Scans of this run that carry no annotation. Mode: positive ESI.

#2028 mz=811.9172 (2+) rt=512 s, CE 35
"ProductMz","rel. int."
"308.2236","24"
"456.1730","24"
"665.9348","53"
"666.6411","126"
"680.2716","463"
"681.0322","164"
"722.9766","146"
"727.8964","29"
"728.6349","47"
"736.7889","999"
"737.4934","375"
"788.5541","251"
"789.4514","42"
"793.2790","40"
"794.0385","86"
"801.8554","30"
"802.5103","55"
"994.5430","25"
"995.4643","36"
"1065.4476","43"
"1066.5251","79"
"1067.4976","23"
"1164.5754","58"
"1165.5300","143"
"1166.5179","53"
"1221.7469","29"
"1222.5585","67"
"1223.5625","33"

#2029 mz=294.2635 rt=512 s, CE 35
"ProductMz","rel. int."
"173.0606","21"
"232.0004","25"
"232.9444","31"
"249.0243","999"
"249.9312","96"
"253.0645","22"
"264.0515","41"
"276.0884","35"
"277.0313","22"

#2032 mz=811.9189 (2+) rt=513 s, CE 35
"ProductMz","rel. int."
"308.1942","30"
"666.2249","111"
"667.0575","41"
"680.2617","446"
"680.9179","159"
"681.5421","54"
"723.0186","131"
"728.1768","51"
"736.4436","198"
"737.0479","999"
"737.9473","106"
"788.3781","158"
"789.0696","67"
"793.7188","114"
"794.4772","32"
"801.7745","28"
"802.5099","56"
"994.4475","31"
"995.5203","33"
"1065.4220","33"
"1066.5170","69"
"1067.4564","24"
"1164.5034","63"
"1165.4913","175"
"1166.5031","64"
"1221.6340","27"
"1222.6240","85"
"1223.6597","30"

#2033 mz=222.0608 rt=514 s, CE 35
"ProductMz","rel. int."
"113.0095","77"
"152.1990","208"
"169.0800","90"
"186.8921","999"
"204.0391","103"
"204.8483","176"

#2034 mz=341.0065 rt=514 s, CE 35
"ProductMz","rel. int."
"175.0071","73"
"175.8075","32"
"189.1312","50"
"209.1621","30"
"210.8947","22"
"250.8745","50"
"251.7858","44"
"273.2708","26"
"281.0681","25"
"285.0021","29"
"287.9134","24"
"293.0452","35"
"294.1063","47"
"295.0676","999"
"296.9786","115"
"298.1155","23"
"299.3157","103"
"299.9701","722"
"304.8668","68"
"309.1983","24"
"312.1071","62"
"313.0176","58"
"317.6550","40"
"320.0414","69"
"322.2448","199"
"323.0354","352"
"325.0827","960"
"326.0982","116"

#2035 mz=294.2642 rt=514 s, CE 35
"ProductMz","rel. int."
"173.2109","29"
"249.0130","999"
"249.9704","42"
"264.0088","33"

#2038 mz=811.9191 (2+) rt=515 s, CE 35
"ProductMz","rel. int."
"666.4341","164"
"680.3226","446"
"681.1033","147"
"723.0084","155"
"728.2180","43"
"729.0427","21"
"736.7958","999"
"737.4910","399"
"738.4874","24"
"788.6339","250"
"789.4586","52"
"793.2828","48"
"794.0092","114"
"802.2144","69"
"995.4432","28"
"1065.5225","43"
"1066.5066","69"
"1067.4764","26"
"1164.5647","71"
"1165.5033","170"
"1166.5315","65"
"1221.6444","36"
"1222.5796","82"
"1223.6321","26"

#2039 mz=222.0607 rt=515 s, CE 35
"ProductMz","rel. int."
"113.1144","76"
"152.1818","207"
"169.0905","66"
"186.8400","999"
"204.1557","164"
"204.9404","128"

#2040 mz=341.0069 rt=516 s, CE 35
"ProductMz","rel. int."
"157.0948","23"
"175.0697","27"
"188.9515","76"
"189.9754","22"
"221.1410","31"
"228.1752","27"
"233.2401","30"
"249.0979","21"
"250.3115","25"
"253.9805","30"
"266.9401","21"
"275.7224","25"
"293.1148","25"
"294.9388","966"
"296.8753","39"
"299.8112","999"
"303.2048","22"
"308.8679","21"
"312.2272","26"
"313.0161","29"
"317.1854","49"
"322.0697","171"
"323.0145","322"
"324.0449","27"
"325.0145","792"
"326.0822","91"
"331.8210","24"

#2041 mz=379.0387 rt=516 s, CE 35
"ProductMz","rel. int."
"310.0372","404"
"310.9746","999"

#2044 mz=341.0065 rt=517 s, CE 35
"ProductMz","rel. int."
"171.0554","25"
"175.0265","64"
"188.9218","52"
"226.9550","21"
"250.8998","35"
"268.9742","35"
"294.9260","963"
"296.2458","28"
"297.1481","27"
"299.3752","210"
"299.9892","999"
"305.3582","29"
"309.2503","30"
"311.2870","31"
"312.3827","48"
"317.7518","42"
"322.1644","107"
"323.0829","366"
"324.1640","26"
"324.9651","706"
"325.9414","61"

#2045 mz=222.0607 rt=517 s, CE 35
"ProductMz","rel. int."
"113.0527","72"
"152.1590","279"
"169.0988","125"
"186.8236","999"
"203.9604","124"
"204.7805","150"

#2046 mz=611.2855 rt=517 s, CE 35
"ProductMz","rel. int."
"195.0721","124"
"196.0837","58"
"224.1086","22"
"236.1381","53"
"237.2341","34"
"337.2764","24"
"365.2758","55"
"366.2469","124"
"367.3074","30"
"368.2167","57"
"369.1780","100"
"397.2618","434"
"398.2552","885"
"399.2352","159"
"434.2802","20"
"435.3035","42"
"436.2477","73"
"437.2119","108"
"438.2877","25"
"448.2086","416"
"449.2109","999"
"450.1996","230"
"578.2734","331"
"579.2994","102"
"592.2505","28"
"593.2977","30"

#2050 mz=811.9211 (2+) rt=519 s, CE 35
"ProductMz","rel. int."
"308.1920","26"
"665.9584","44"
"666.6183","128"
"680.2787","460"
"681.0392","216"
"722.8781","117"
"723.5958","68"
"728.2041","62"
"736.8242","999"
"737.5244","461"
"788.5831","248"
"789.5050","31"
"793.7357","115"
"794.5609","35"
"802.1926","76"
"994.4384","23"
"995.5071","34"
"1065.4719","40"
"1066.4849","72"
"1067.5154","31"
"1164.5535","75"
"1165.5369","200"
"1166.5530","80"
"1221.6772","34"
"1222.6050","78"
"1223.5981","35"
"1359.6974","20"

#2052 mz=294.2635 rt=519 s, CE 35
"ProductMz","rel. int."
"172.9893","34"
"249.0283","999"
"249.9442","38"

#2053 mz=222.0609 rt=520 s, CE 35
"ProductMz","rel. int."
"113.1227","83"
"152.0864","294"
"169.1064","113"
"181.0047","23"
"186.9135","999"
"203.9980","109"
"204.8744","165"

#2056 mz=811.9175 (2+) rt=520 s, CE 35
"ProductMz","rel. int."
"308.2224","26"
"666.2756","93"
"667.0252","40"
"679.9258","101"
"680.5527","355"
"681.4847","45"
"722.8251","96"
"723.6481","40"
"728.1112","45"
"736.9627","999"
"737.9638","69"
"788.3755","137"
"789.0525","79"
"793.7025","67"
"794.5807","26"
"802.2801","90"
"995.4996","26"
"1065.4653","31"
"1066.5486","66"
"1164.6582","84"
"1165.5500","133"
"1166.5222","53"
"1221.6144","27"
"1222.6462","58"
"1223.5835","23"

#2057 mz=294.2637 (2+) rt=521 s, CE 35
"ProductMz","rel. int."
"233.0887","21"
"249.0241","999"
"250.0624","50"
"263.9718","22"

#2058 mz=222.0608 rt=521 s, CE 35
"ProductMz","rel. int."
"113.1248","93"
"137.1264","26"
"152.1212","239"
"169.0999","77"
"180.9959","24"
"186.9505","999"
"204.0287","134"
"204.9080","124"

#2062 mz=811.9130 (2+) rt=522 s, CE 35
"ProductMz","rel. int."
"308.2213","29"
"666.2271","155"
"667.1036","95"
"680.4196","708"
"681.5040","62"
"722.8208","134"
"723.5139","71"
"728.0034","51"
"728.8193","36"
"736.8249","999"
"737.5009","514"
"738.4296","37"
"788.3430","162"
"789.2216","133"
"793.5728","138"
"794.4998","48"
"802.0842","91"
"994.6522","37"
"995.4712","30"
"1065.4763","48"
"1066.5076","60"
"1067.4933","26"
"1164.5718","93"
"1165.5291","215"
"1166.5334","88"
"1221.5913","32"
"1222.5673","75"
"1223.6475","47"

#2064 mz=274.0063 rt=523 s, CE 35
"ProductMz","rel. int."
"127.0950","60"
"135.1624","88"
"149.1090","57"
"168.0609","102"
"172.1604","55"
"175.8410","50"
"177.1266","65"
"182.2001","98"
"186.1849","380"
"186.9709","105"
"189.0679","77"
"203.1608","150"
"204.1406","123"
"210.2093","68"
"212.2064","304"
"215.8798","98"
"226.1429","148"
"228.0684","387"
"232.1243","219"
"233.1141","204"
"238.2813","62"
"243.7912","174"
"246.1725","999"
"247.0087","52"
"255.2983","431"
"256.1569","472"
"259.0909","138"
"264.9471","278"

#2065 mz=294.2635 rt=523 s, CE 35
"ProductMz","rel. int."
"173.0406","25"
"248.9814","999"
"250.0097","24"

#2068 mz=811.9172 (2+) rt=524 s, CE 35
"ProductMz","rel. int."
"308.2177","27"
"666.2372","126"
"667.0264","50"
"680.2316","440"
"681.0235","210"
"722.8165","98"
"723.5522","56"
"728.2221","56"
"736.8073","999"
"737.5352","391"
"788.5319","199"
"789.4768","36"
"793.6943","99"
"794.5287","31"
"802.1866","47"
"994.6024","26"
"995.5774","36"
"1065.4865","41"
"1066.5308","76"
"1067.5034","29"
"1164.5894","67"
"1165.5714","199"
"1166.5557","56"
"1221.5149","26"
"1222.5685","85"
"1223.7649","24"

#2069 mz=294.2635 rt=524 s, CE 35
"ProductMz","rel. int."
"249.0199","999"
"250.0429","29"
"263.9520","20"
"276.1259","23"

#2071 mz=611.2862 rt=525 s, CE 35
"ProductMz","rel. int."
"174.1388","31"
"195.0395","120"
"196.1555","54"
"224.0457","24"
"236.1023","57"
"237.1516","32"
"337.2501","27"
"355.2452","22"
"365.2667","53"
"366.2462","122"
"367.2631","33"
"368.1887","48"
"369.1592","90"
"381.3229","25"
"397.2520","443"
"398.2380","999"
"399.2054","181"
"434.3544","25"
"435.2317","26"
"436.2079","66"
"437.2095","127"
"448.2236","402"
"449.2474","959"
"450.1732","208"
"578.2280","314"
"579.2226","74"
"592.2608","28"
"593.3322","43"

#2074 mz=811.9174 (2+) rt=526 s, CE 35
"ProductMz","rel. int."
"308.3189","25"
"456.1599","24"
"666.2862","163"
"667.0215","36"
"680.2501","498"
"681.0779","204"
"722.8672","97"
"723.6143","46"
"728.1964","48"
"736.8123","999"
"737.5139","445"
"788.5439","260"
"789.5411","21"
"793.2496","53"
"794.0196","86"
"802.1815","109"
"994.4180","33"
"995.5193","28"
"1065.5094","38"
"1066.5115","69"
"1067.5675","26"
"1164.4373","88"
"1165.5691","181"
"1166.5797","84"
"1167.6387","20"
"1221.6744","28"
"1222.5930","71"
"1223.5779","31"

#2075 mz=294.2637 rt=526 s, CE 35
"ProductMz","rel. int."
"173.2194","21"
"249.0151","999"

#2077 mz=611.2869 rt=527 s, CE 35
"ProductMz","rel. int."
"195.1397","152"
"196.1496","71"
"224.1746","30"
"236.0832","69"
"237.2100","29"
"365.1616","31"
"366.2841","96"
"367.2234","38"
"368.1956","64"
"369.2450","107"
"397.1883","405"
"398.2083","999"
"399.2747","182"
"404.2184","22"
"435.0985","30"
"436.1577","64"
"437.1907","156"
"438.1958","27"
"448.1965","437"
"449.1693","857"
"450.2362","264"
"578.2613","295"
"579.3845","84"
"592.4200","43"
"593.2802","38"

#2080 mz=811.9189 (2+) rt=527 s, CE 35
"ProductMz","rel. int."
"308.2052","28"
"456.2051","23"
"666.1868","110"
"666.9383","54"
"680.2606","423"
"681.0345","178"
"723.0177","170"
"727.7242","24"
"728.5016","43"
"736.7840","999"
"737.5258","406"
"788.5560","233"
"789.5279","34"
"793.7073","106"
"794.6091","34"
"802.1486","86"
"994.5437","25"
"995.4636","41"
"1065.5447","48"
"1066.4819","77"
"1067.3971","27"
"1164.6499","95"
"1165.5701","187"
"1166.5730","69"
"1221.4620","32"
"1222.4978","82"
"1223.5736","43"

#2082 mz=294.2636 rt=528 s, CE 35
"ProductMz","rel. int."
"173.1645","29"
"248.9930","999"
"249.9863","23"

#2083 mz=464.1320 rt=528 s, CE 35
"ProductMz","rel. int."
"173.0172","112"
"213.2575","194"
"227.1286","152"
"266.2638","151"
"281.0770","523"
"290.9456","175"
"292.1171","158"
"310.0114","302"
"329.7881","144"
"332.0728","196"
"339.1286","378"
"345.9070","99"
"349.1058","148"
"350.9360","125"
"352.3189","194"
"370.8772","758"
"372.0349","594"
"373.9531","496"
"392.0696","166"
"401.9307","721"
"416.9376","160"
"418.0295","280"
"419.4762","99"
"422.9791","183"
"433.0752","524"
"435.6912","160"
"445.7411","999"
"446.5049","130"

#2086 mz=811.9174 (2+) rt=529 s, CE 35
"ProductMz","rel. int."
"308.2391","20"
"666.2554","94"
"667.0369","33"
"680.2471","383"
"681.0759","160"
"722.9947","134"
"728.1373","51"
"736.9535","999"
"738.0590","66"
"788.5324","192"
"789.5425","29"
"793.2145","24"
"793.9081","71"
"802.1757","85"
"994.4963","21"
"995.5200","34"
"1065.4861","40"
"1066.4915","63"
"1067.5428","26"
"1164.5497","77"
"1165.5557","183"
"1166.5884","52"
"1221.8269","33"
"1222.6981","45"
"1223.6520","25"

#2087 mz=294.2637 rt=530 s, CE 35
"ProductMz","rel. int."
"249.0414","999"
"249.9979","25"

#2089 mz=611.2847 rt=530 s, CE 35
"ProductMz","rel. int."
"174.1230","24"
"195.1145","132"
"196.0963","70"
"236.1567","50"
"237.2456","39"
"349.3207","24"
"365.2267","64"
"366.2065","106"
"367.3975","44"
"368.2805","59"
"369.2040","90"
"397.2161","424"
"398.2177","944"
"399.2913","169"
"435.2250","25"
"436.2394","69"
"437.1764","135"
"438.1417","25"
"448.2226","407"
"449.2152","999"
"450.2844","203"
"578.2217","322"
"579.3577","83"
"592.2207","37"
"593.2106","39"

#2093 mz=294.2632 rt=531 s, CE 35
"ProductMz","rel. int."
"248.9979","999"
"249.9459","25"
"251.0556","23"
"264.0144","23"
"276.0534","41"

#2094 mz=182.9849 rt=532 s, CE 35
"ProductMz","rel. int."
"141.9805","999"

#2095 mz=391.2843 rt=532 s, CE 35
"ProductMz","rel. int."
"149.1208","999"
"166.9730","240"
"229.0252","25"
"279.0764","290"
"293.1033","156"
"298.9491","46"
"300.8723","43"
"315.1209","83"
"345.0937","24"
"350.2039","24"
"372.9585","87"

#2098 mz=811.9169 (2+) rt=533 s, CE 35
"ProductMz","rel. int."
"665.7807","26"
"666.5137","92"
"680.3257","357"
"681.0504","130"
"723.1063","109"
"728.2544","44"
"736.9508","999"
"737.9984","82"
"788.5881","186"
"789.5527","20"
"793.3902","35"
"794.1159","60"
"802.2451","69"
"994.5013","22"
"995.4782","37"
"1065.4734","35"
"1066.4707","58"
"1164.5681","63"
"1165.5863","119"
"1166.6307","47"
"1221.5938","31"
"1222.5485","52"
"1223.5599","23"

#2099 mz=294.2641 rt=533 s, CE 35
"ProductMz","rel. int."
"173.0559","37"
"249.0289","999"
"250.0834","26"
"276.1548","21"

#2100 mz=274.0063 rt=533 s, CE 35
"ProductMz","rel. int."
"107.0110","105"
"115.1352","55"
"136.8553","120"
"144.9422","84"
"161.1139","101"
"168.0290","177"
"176.0932","94"
"186.0499","111"
"190.1647","111"
"193.0002","162"
"200.0386","57"
"202.1669","90"
"209.1725","54"
"209.9459","270"
"214.9912","58"
"217.0757","170"
"224.9277","74"
"227.9496","134"
"229.1837","84"
"230.1610","639"
"233.0686","419"
"244.0840","105"
"246.1053","672"
"250.7808","80"
"255.0211","376"
"255.9985","999"
"258.2010","139"
"259.0377","445"

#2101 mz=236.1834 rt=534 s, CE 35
"ProductMz","rel. int."
"151.1755","67"
"166.0763","999"
"190.0559","52"
"194.9493","45"
"218.1505","34"
"220.8514","28"

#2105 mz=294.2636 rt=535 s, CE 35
"ProductMz","rel. int."
"173.1155","25"
"248.9852","999"
"249.9515","36"
"276.0464","22"

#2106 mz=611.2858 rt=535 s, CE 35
"ProductMz","rel. int."
"174.1722","29"
"195.1214","131"
"196.1456","80"
"236.2844","54"
"237.2360","58"
"337.2380","25"
"338.2665","26"
"365.1943","54"
"366.2225","116"
"367.2856","32"
"368.2025","57"
"369.2266","105"
"370.2440","25"
"397.2208","399"
"398.2459","980"
"399.3128","210"
"405.1810","28"
"414.4123","30"
"435.0917","36"
"436.2507","69"
"437.1620","144"
"448.1838","473"
"449.1784","999"
"450.2689","231"
"578.3190","377"
"579.2527","116"
"592.2936","39"
"593.3519","51"

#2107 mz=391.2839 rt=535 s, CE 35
"ProductMz","rel. int."
"149.1090","999"
"167.0520","208"
"229.1141","47"
"278.9295","228"
"293.1511","64"
"314.9525","21"
"372.9354","53"

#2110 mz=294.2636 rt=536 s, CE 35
"ProductMz","rel. int."
"249.0573","999"

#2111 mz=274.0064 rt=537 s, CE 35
"ProductMz","rel. int."
"109.0397","106"
"135.1695","75"
"149.1980","149"
"151.1557","59"
"175.2225","105"
"184.0867","78"
"189.1914","59"
"201.0923","300"
"202.1411","125"
"213.1309","84"
"217.1829","203"
"221.0078","139"
"226.2610","181"
"228.0735","303"
"229.9579","309"
"232.8751","248"
"237.9815","140"
"243.8988","182"
"244.9116","111"
"246.0104","426"
"247.8894","71"
"251.0813","69"
"254.1295","60"
"255.0908","715"
"255.9725","999"
"259.1599","245"
"261.7376","123"
"265.1630","120"

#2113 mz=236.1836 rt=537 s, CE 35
"ProductMz","rel. int."
"151.0788","85"
"166.1085","999"
"180.1594","40"
"189.9933","33"
"195.0854","37"
"218.0251","30"
"221.0666","43"

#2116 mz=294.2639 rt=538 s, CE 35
"ProductMz","rel. int."
"173.1749","22"
"249.0544","999"

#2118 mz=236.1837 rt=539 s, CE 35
"ProductMz","rel. int."
"86.1149","999"
"151.1368","32"
"166.0742","411"
"180.1672","23"

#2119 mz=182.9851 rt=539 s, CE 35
"ProductMz","rel. int."
"141.9753","999"

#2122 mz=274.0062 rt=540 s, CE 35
"ProductMz","rel. int."
"149.1261","198"
"161.1885","69"
"168.1419","128"
"175.9709","59"
"184.0024","112"
"185.8969","171"
"187.0100","94"
"196.1963","84"
"202.0790","240"
"211.1262","93"
"215.9834","67"
"228.0654","599"
"229.1824","220"
"230.0618","496"
"231.0645","175"
"232.1100","275"
"233.0267","350"
"238.1807","125"
"242.1487","80"
"243.9154","72"
"245.9420","804"
"247.0067","237"
"251.0683","87"
"255.1481","448"
"256.1150","999"
"258.0507","197"
"258.9477","99"
"264.7265","178"

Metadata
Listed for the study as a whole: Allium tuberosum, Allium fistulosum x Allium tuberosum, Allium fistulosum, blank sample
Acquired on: LTQ-FT (Thermo Fisher Scientific)
Sample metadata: cultivar: Kinumidori; tissue: leaf; organism: Allium tuberosum
Study: Comaparaive metabolite analysis of three Allium species
Repository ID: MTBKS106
